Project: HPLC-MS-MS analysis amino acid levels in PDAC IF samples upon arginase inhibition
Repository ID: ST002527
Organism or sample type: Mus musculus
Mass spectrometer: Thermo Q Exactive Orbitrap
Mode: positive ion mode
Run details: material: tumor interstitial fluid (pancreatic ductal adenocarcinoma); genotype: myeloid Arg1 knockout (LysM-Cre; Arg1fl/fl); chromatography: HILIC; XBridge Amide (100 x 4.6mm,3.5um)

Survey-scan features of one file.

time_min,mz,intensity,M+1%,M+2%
6.01,390.3207,2.8e4,-,-
6.04,440.3363,6.5e5,25,-
6.04,342.2633,3.9e5,18,32
6.04,322.2331,1.0e5,-,-
6.04,460.2939,9.2e4,80,-
6.04,423.2136,9.0e4,-,-
6.04,288.1599,7.1e4,-,-
6.04,359.3148,5.4e4,-,-
6.04,261.0732,4.1e4,-,-
6.04,93.0650,2.9e4,-,-
6.04,174.1316,2.9e4,-,-
6.04,407.2398,2.9e4,-,-
6.06,480.3081,8.1e5,28,19
6.06,468.3441,6.3e5,23,-
6.06,339.2402,1.9e5,-,-
6.06,438.3205,1.9e5,33,-
6.06,240.2319,1.3e5,-,-
6.06,425.1694,1.3e5,-,-
6.06,323.2665,8.6e4,-,-
6.06,492.7709,7.2e4,-,-
6.06,470.7570,5.8e4,-,-
6.06,245.0993,5.0e4,-,-
6.06,264.1805,3.3e4,-,-
6.06,144.1746,3.3e4,-,-
6.09,416.3363,8.4e5,26,-
6.09,300.1987,7.4e5,16,6
6.09,250.0932,4.1e5,11,-
6.09,300.2892,3.2e5,-,-
6.09,429.2953,9.1e4,-,-
6.09,326.2167,7.6e4,-,-
6.09,410.2658,7.0e4,-,-
6.09,161.9926,5.2e4,-,-
6.09,269.2222,3.6e4,-,-
6.09,286.2122,3.2e4,-,-
6.09,403.2297,2.9e4,-,-
6.11,440.3129,6.1e5,22,-
6.11,388.2686,4.0e5,22,-
6.11,414.3208,2.8e5,26,-
6.11,335.2211,2.8e5,22,-
6.11,340.2473,1.8e5,23,-
6.11,330.2494,1.3e5,-,-
6.11,492.2489,1.2e5,-,-
6.11,476.2759,1.0e5,-,-
6.11,372.2737,8.9e4,-,-
6.11,317.2105,7.4e4,-,-
6.11,490.2903,7.3e4,-,-
6.11,274.2375,6.9e4,-,-
6.11,455.1092,6.0e4,-,-
6.11,347.1459,5.1e4,-,-
6.11,456.3158,4.6e4,-,-
6.11,315.2636,4.2e4,-,-
6.11,125.0901,3.8e4,-,-
6.11,290.2326,3.8e4,-,-
6.11,433.2192,3.3e4,-,-
6.11,439.1932,2.9e4,-,-
6.11,139.0865,2.8e4,-,-
6.13,412.3050,2.2e5,32,-
6.13,328.2476,1.6e5,-,-
6.13,434.1804,1.2e5,27,-
6.13,452.2762,9.0e4,-,-
6.13,337.2368,8.8e4,-,-
6.13,382.2581,7.5e4,-,-
6.13,477.2455,6.1e4,-,-
6.13,372.2853,4.6e4,-,-
6.13,260.2219,4.3e4,-,-
6.13,418.2428,3.9e4,-,-
6.13,166.0973,3.9e4,-,-
6.13,319.2262,3.5e4,-,-
6.13,118.8299,2.9e4,-,-
6.16,316.2476,5.6e5,22,-
6.16,388.3050,4.3e5,23,-
6.16,212.1642,1.7e5,-,-
6.16,424.3264,1.2e5,-,-
6.16,276.1987,1.2e5,-,-
6.16,319.1149,8.9e4,-,-
6.16,252.1567,8.8e4,-,-
6.16,430.3381,7.2e4,-,-
6.16,459.3512,7.1e4,-,-
6.16,298.1854,6.3e4,-,-
6.16,337.1254,4.9e4,-,-
6.16,250.9563,4.6e4,-,-
6.16,410.2893,4.2e4,-,-
6.16,284.9720,4.1e4,-,-
6.16,281.0896,2.7e4,-,-
6.18,282.1908,6.6e5,12,-
6.18,274.1832,3.2e5,-,-
6.18,386.2894,3.1e5,24,-
6.18,266.1959,1.7e5,-,-
6.18,338.2318,1.1e5,-,-
6.18,268.1307,1.0e5,-,-
6.18,203.1387,8.6e4,-,-
6.18,231.1701,6.7e4,-,-
6.18,266.9301,5.8e4,-,-
6.18,272.2581,4.9e4,-,-
6.18,181.0191,4.2e4,-,-
6.18,354.9851,4.0e4,-,-
6.18,190.1587,3.6e4,-,-
6.18,194.9455,3.5e4,-,-
6.18,152.0705,3.3e4,-,-
6.18,102.0338,3.2e4,-,-
6.18,121.9697,3.0e4,-,-
6.18,244.2268,2.8e4,-,-
6.18,178.9715,2.7e4,-,-
6.21,314.2322,5.5e5,19,-
6.21,246.2061,4.6e5,11,-
6.21,288.2277,4.1e5,12,10
6.21,289.2232,4.1e5,10,-
6.21,384.2738,3.3e5,21,-
6.21,259.1763,2.2e5,-,-
6.21,498.3553,1.2e5,-,-
6.21,478.3993,8.4e4,-,-
6.21,451.3372,7.8e4,-,-
6.21,286.2485,6.9e4,-,-
6.21,288.1779,6.8e4,-,-
6.21,183.1126,5.5e4,-,-
6.21,480.2777,5.1e4,-,-
6.21,127.0501,5.0e4,-,-
6.21,302.2429,3.6e4,-,-
6.21,301.1866,3.5e4,-,-
6.21,156.9838,3.3e4,-,-
6.21,269.1261,3.2e4,-,-
6.21,261.2171,3.2e4,-,-
6.21,112.1121,3.0e4,-,-
6.23,168.1130,1.6e5,-,-
6.23,312.2164,1.2e5,24,-
6.23,154.0861,9.8e4,-,-
6.23,208.1443,7.7e4,-,-
6.23,358.2695,6.9e4,-,-
6.23,174.1851,6.5e4,-,-
6.23,178.1589,6.1e4,-,-
6.23,165.1134,5.2e4,-,-
6.23,230.2112,3.4e4,-,-
6.23,232.1905,3.2e4,-,-
6.23,116.8908,3.0e4,-,-
6.23,192.2308,2.9e4,-,-
6.25,360.2738,2.3e5,-,-
6.25,366.2844,1.1e5,-,-
6.25,484.3025,8.1e4,-,-
6.25,160.8411,4.5e4,-,-
6.28,172.9723,5.0e5,-,-
6.28,285.2282,4.6e5,-,-
6.28,188.9461,4.2e5,-,-
6.28,158.8430,3.5e5,-,-
6.28,156.8451,3.0e5,-,-
6.28,473.2635,2.6e5,-,-
6.28,277.1045,2.1e5,-,-
6.28,156.9983,1.8e5,-,-
6.28,321.1305,1.7e5,-,-
6.28,233.0783,1.7e5,-,-
6.28,365.1566,1.6e5,-,-
6.28,142.8691,1.5e5,-,-
6.28,140.8711,1.4e5,-,-
6.28,239.0787,1.3e5,-,-
6.28,217.1045,1.2e5,-,-
6.28,409.1826,1.1e5,-,-
6.28,217.0194,1.1e5,-,-
6.28,415.2105,9.8e4,-,-
6.28,232.9933,9.8e4,-,-
6.28,261.1306,9.3e4,-,-
6.28,453.2092,9.3e4,-,-
6.28,190.9443,6.6e4,-,-
6.28,497.2347,4.4e4,-,-
6.28,174.1024,3.8e4,-,-
6.28,498.2833,3.7e4,-,-
6.28,243.9578,3.6e4,-,-
6.28,318.2267,3.5e4,-,-
6.28,174.9704,2.9e4,-,-
6.28,390.3205,2.8e4,-,-
6.30,331.1511,6.3e5,15,-
6.30,358.2582,2.8e5,21,-
6.30,300.2774,1.5e5,-,-
6.30,113.0345,8.3e4,-,-
6.30,353.1332,7.0e4,-,-
6.30,479.2480,6.6e4,-,-
6.30,161.0919,5.8e4,-,-
6.30,486.8150,4.5e4,-,-
6.30,241.9598,3.9e4,-,-
6.30,130.0651,3.9e4,-,-
6.30,241.0929,3.9e4,-,-
6.30,124.8972,3.1e4,-,-
6.33,479.8063,7.5e5,48,-
6.33,490.2706,3.7e5,47,-
6.33,457.7937,3.2e5,45,-
6.33,389.2040,2.1e5,-,-
6.33,468.2566,2.0e5,33,-
6.33,287.1250,1.9e5,-,-
6.33,369.1071,1.9e5,-,-
6.33,155.1541,1.6e5,-,-
6.33,336.2161,1.3e5,-,-
6.33,147.0762,1.1e5,-,-
6.33,84.0573,9.7e4,-,-
6.33,472.7988,8.9e4,-,-
6.33,300.2164,8.3e4,-,-
6.33,154.0497,7.2e4,-,-
6.33,422.1943,6.2e4,-,-
6.33,482.2854,5.7e4,-,-
6.33,325.0806,5.5e4,-,-
6.33,494.8105,5.4e4,-,-
6.33,491.1469,5.0e4,-,-
6.33,308.1848,4.9e4,-,-
